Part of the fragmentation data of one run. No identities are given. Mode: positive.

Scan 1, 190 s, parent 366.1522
    121.0645:505
    175.0947:88
    176.1065:106
    187.0966:83
    202.1233:214
    203.1278:96
    218.1175:147
    219.1230:98
    236.1271:182
    366.1555:1000

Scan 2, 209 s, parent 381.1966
    133.0857:78
    151.0818:160
    177.0620:152
    181.1149:72
    183.1462:190
    208.0394:72
    251.0994:205
    258.0443:74
    378.7141:76
    381.2006:1000

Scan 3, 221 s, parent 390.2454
    123.0449:37
    149.0241:44
    178.1221:123
    179.1320:32
    205.1297:1000
    206.1333:269
    207.1305:53
    368.1142:37

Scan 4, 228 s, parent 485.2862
    158.0829:484
    227.1417:484
    337.2542:832
    412.2881:1000
    413.2679:632
    448.3071:865
    466.3117:826
    470.2805:484
    483.2554:465
    485.2884:852

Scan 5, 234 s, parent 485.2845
    112.0884:237
    188.9787:237
    227.1431:274
    395.2499:266
    412.2898:676
    413.2717:598
    430.2932:527
    466.3175:801
    467.3207:403
    485.2848:1000

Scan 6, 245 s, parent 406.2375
    97.0088:99
    105.0706:162
    125.0383:87
    131.0852:110
    181.0945:115
    372.2347:160
    388.2283:154
    390.2426:573
    391.2523:106
    406.2417:1000

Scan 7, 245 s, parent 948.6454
    337.2496:114
    412.2835:286
    430.2951:198
    466.3183:139
    483.3407:103
    488.2953:1000
    488.4111:71
    489.2993:208
    931.6229:102
    948.6407:74

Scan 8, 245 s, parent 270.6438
    153.0910:187
    201.1098:196
    211.1533:247
    232.1196:196
    244.1343:459
    252.7865:260
    253.1365:766
    262.1399:1000
    264.0699:187
    269.1186:243

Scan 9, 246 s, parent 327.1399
    139.0825:56
    172.1390:58
    186.0782:57
    213.0714:111
    223.0907:104
    272.1840:59
    325.1651:45
    327.1417:1000

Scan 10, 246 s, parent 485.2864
    319.2447:185
    320.2386:332
    337.2488:354
    412.2837:1000
    413.2724:293
    430.2954:444
    448.3062:551
    466.3161:496
    470.2904:288
    485.2895:494

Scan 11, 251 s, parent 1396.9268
    412.2834:353
    430.2949:558
    431.2994:216
    448.3053:594
    449.3108:131
    466.3158:1000
    467.3186:322
    931.6257:708
    932.6264:542
    933.6320:173

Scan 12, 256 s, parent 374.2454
    100.1120:656
    101.1145:109
    138.0898:1000
    154.1205:109
    170.1169:913
    199.1772:189
    227.1746:272
    291.2167:171
    358.2370:254
    374.2491:495

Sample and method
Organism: Cyanobacteria
Acquired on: maXis
Preparation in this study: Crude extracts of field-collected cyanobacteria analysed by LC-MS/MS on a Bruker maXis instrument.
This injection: material: field-collected marine cyanobacteria crude extract; method: maXis LC-MS/MS
Title: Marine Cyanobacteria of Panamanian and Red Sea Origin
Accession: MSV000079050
